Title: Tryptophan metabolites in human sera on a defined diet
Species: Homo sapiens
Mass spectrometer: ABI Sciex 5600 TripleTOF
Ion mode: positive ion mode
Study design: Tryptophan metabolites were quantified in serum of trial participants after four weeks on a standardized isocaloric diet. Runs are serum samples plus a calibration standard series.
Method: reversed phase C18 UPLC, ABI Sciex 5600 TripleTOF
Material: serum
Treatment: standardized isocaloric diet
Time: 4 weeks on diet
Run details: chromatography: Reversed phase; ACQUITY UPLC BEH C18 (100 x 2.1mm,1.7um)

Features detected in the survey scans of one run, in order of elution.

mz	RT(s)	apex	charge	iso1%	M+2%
383.338	433	3.4e2	-	-	-
234.006	433	3.4e2	-	-	-
156.980	433	3.2e2	-	-	-
369.288	433	3.1e2	-	-	-
199.114	433	3.0e2	-	-	-
283.186	433	2.9e2	-	-	-
84.050	433	2.8e2	-	-	-
336.164	433	2.8e2	-	-	-
209.139	433	2.8e2	-	-	-
158.018	433	2.5e2	-	-	-
157.982	433	2.5e2	-	-	-
234.116	433	2.5e2	-	-	-
225.981	433	2.3e2	-	-	-
221.141	433	2.3e2	-	-	-
171.164	433	2.2e2	-	-	-
156.118	433	2.1e2	-	-	-
99.052	433	2.1e2	-	-	-
108.090	433	2.1e2	-	-	-
141.001	433	1.7e2	-	-	-
196.155	433	1.6e2	-	-	-
131.128	433	1.5e2	-	-	-
175.995	433	1.5e2	-	-	-
107.959	433	1.5e2	-	-	-
351.345	433	1.4e2	-	-	-
113.043	433	1.4e2	-	-	-
195.141	433	1.3e2	-	-	-
100.941	433	1.1e2	-	-	-
128.080	433	1.0e2	-	-	-
132.016	433	9.9e1	-	-	-
275.919	433	9.5e1	-	-	-
116.985	433	8.2e1	-	-	-
182.980	433	7.7e1	-	-	-
193.141	435	2.1e2	-	-	-
230.198	435	8.4e1	-	-	-
219.160	439	1.0e2	-	-	-
85.001	439	6.7e1	-	-	-
253.170	442	4.0e2	-	-	-
155.096	442	9.0e1	-	-	-
125.072	442	9.0e1	-	-	-
179.088	442	5.4e1	-	-	-
155.121	444	8.5e2	-	-	-
269.165	444	4.1e2	-	-	-
127.050	444	2.3e2	-	-	-
153.105	446	9.9e2	-	-	-
107.094	446	9.5e2	-	-	-
151.089	446	7.9e2	-	-	-
135.092	446	6.5e2	-	-	-
111.089	446	5.9e2	-	-	-
123.091	446	5.8e2	-	-	-
83.091	446	4.5e2	-	-	-
335.163	446	3.7e2	-	-	-
139.088	446	2.9e2	-	-	-
137.108	446	2.5e2	-	-	-
371.358	446	1.8e2	-	-	-
185.099	446	1.7e2	-	-	-
79.059	446	1.7e2	-	-	-
221.176	446	1.4e2	-	-	-
355.151	446	1.4e2	-	-	-
239.262	446	1.2e2	-	-	-
261.158	446	9.7e1	-	-	-
245.109	446	7.9e1	-	-	-
186.239	446	7.5e1	-	-	-
327.113	449	8.7e2	-	-	-
277.132	449	5.7e2	-	-	-
278.226	449	3.5e2	-	-	-
83.055	449	2.0e2	-	-	-
413.320	449	1.8e2	-	-	-
301.179	449	1.8e2	-	-	-
338.283	449	1.6e2	-	-	-
198.168	449	9.5e1	-	-	-
209.106	449	8.8e1	-	-	-
130.098	449	7.5e1	-	-	-
111.054	451	8.5e2	-	-	-
101.068	451	5.6e2	-	-	-
289.091	451	5.2e2	-	-	-
311.267	451	3.8e2	-	-	-
179.125	451	3.3e2	-	-	-
351.264	451	2.7e2	-	-	-
223.087	451	1.1e2	-	-	-
253.206	451	8.9e1	-	-	-
177.070	451	5.0e1	-	-	-
242.164	453	6.5e2	-	-	-
225.135	453	2.2e2	-	-	-
181.103	453	7.6e1	-	-	-
341.137	456	5.2e2	-	-	-
111.089	456	3.9e2	-	-	-
199.113	456	3.4e2	-	-	-
435.305	456	2.8e2	-	-	-
265.129	456	2.5e2	-	-	-
239.152	456	2.4e2	-	-	-
158.098	456	1.9e2	-	-	-
252.187	456	1.4e2	-	-	-
221.138	456	1.1e2	-	-	-
99.957	456	1.0e2	-	-	-
132.974	456	8.9e1	-	-	-
151.125	458	9.4e2	-	-	-
123.127	458	9.3e2	-	-	-
300.178	458	8.7e2	-	-	-
133.113	458	8.0e2	-	-	-
139.124	458	7.4e2	-	-	-
226.165	458	7.2e2	-	-	-
81.075	458	7.0e2	-	-	-
85.070	458	3.7e2	-	-	-
98.992	458	3.2e2	-	-	-
105.078	458	1.7e2	-	-	-
392.332	458	9.2e1	-	-	-
165.143	458	7.2e1	-	-	-
199.191	458	5.2e1	-	-	-
173.150	458	4.3e1	-	-	-
211.155	460	6.5e2	-	-	-
151.091	460	5.5e2	-	-	-
123.091	460	5.0e2	-	-	-
141.104	460	3.4e2	-	-	-
95.092	460	2.6e2	-	-	-
91.061	460	2.4e2	-	-	-
241.130	460	1.7e2	-	-	-
147.128	460	1.2e2	-	-	-
163.090	460	9.0e1	-	-	-
113.069	460	7.9e1	-	-	-
115.949	460	6.4e1	-	-	-
109.110	462	9.4e2	-	-	-
131.979	462	9.1e1	-	-	-
138.991	462	7.7e1	-	-	-
190.952	467	2.6e2	-	-	-
205.082	467	2.0e2	-	-	-
287.228	467	1.3e2	-	-	-
74.065	467	6.5e1	-	-	-
86.066	467	6.2e1	-	-	-
352.351	469	9.7e2	-	-	-
224.149	469	8.2e2	-	-	-
241.277	469	6.2e2	-	-	-
241.169	469	4.9e2	-	-	-
142.979	469	4.1e2	-	-	-
104.017	469	3.5e2	-	-	-
371.143	469	3.3e2	-	-	-
367.342	469	3.3e2	-	-	-
313.070	469	3.0e2	-	-	-
295.184	469	3.0e2	-	-	-
71.934	469	2.4e2	-	-	-
186.240	469	2.3e2	-	-	-
145.063	469	2.1e2	-	-	-
129.080	469	2.0e2	-	-	-
53.846	469	1.7e2	-	-	-
90.514	469	1.6e2	-	-	-
102.021	469	7.2e1	-	-	-
170.135	472	3.3e2	-	-	-
235.120	472	1.4e2	-	-	-
175.994	472	8.1e1	-	-	-
221.178	472	7.8e1	-	-	-
311.182	474	5.3e2	-	-	-
166.103	474	5.2e2	-	-	-
121.111	474	4.5e2	-	-	-
327.177	474	2.6e2	-	-	-
210.133	474	2.2e2	-	-	-
120.092	474	1.7e2	-	-	-
279.151	474	1.3e2	-	-	-
381.321	474	1.3e2	-	-	-
413.316	474	1.1e2	-	-	-
111.126	474	1.1e2	-	-	-
137.075	474	1.0e2	-	-	-
161.111	474	8.8e1	-	-	-
125.975	474	7.5e1	-	-	-
68.998	474	6.2e1	-	-	-
257.163	476	4.0e2	-	-	-
280.219	476	3.6e2	-	-	-
251.153	476	3.6e2	-	-	-
237.134	476	2.1e2	-	-	-
223.119	476	2.0e2	-	-	-
234.115	476	2.0e2	-	-	-
150.141	476	1.6e2	-	-	-
188.090	476	1.5e2	-	-	-
179.087	476	1.4e2	-	-	-
158.133	476	1.3e2	-	-	-
188.073	476	1.3e2	-	-	-
465.499	476	1.3e2	-	-	-
392.332	476	1.3e2	-	-	-
270.309	476	1.3e2	-	-	-
267.186	476	1.2e2	-	-	-
215.994	476	1.1e2	-	-	-
184.152	476	1.1e2	-	-	-
315.172	476	8.5e1	-	-	-
111.972	476	8.1e1	-	-	-
262.887	476	7.8e1	-	-	-
98.068	476	6.7e1	-	-	-
383.311	478	2.5e2	-	-	-
157.982	478	1.4e2	-	-	-
132.077	478	9.9e1	-	-	-
202.128	478	8.1e1	-	-	-
371.297	481	9.9e2	-	-	-
393.280	481	5.1e2	-	-	-
137.109	481	2.9e2	-	-	-
229.167	481	2.8e2	-	-	-
205.107	481	2.7e2	-	-	-
209.101	481	2.0e2	-	-	-
241.133	481	2.0e2	-	-	-
260.183	481	1.9e2	-	-	-
235.156	481	1.4e2	-	-	-
323.181	481	1.0e2	-	-	-
141.000	481	9.7e1	-	-	-
172.114	481	9.5e1	-	-	-
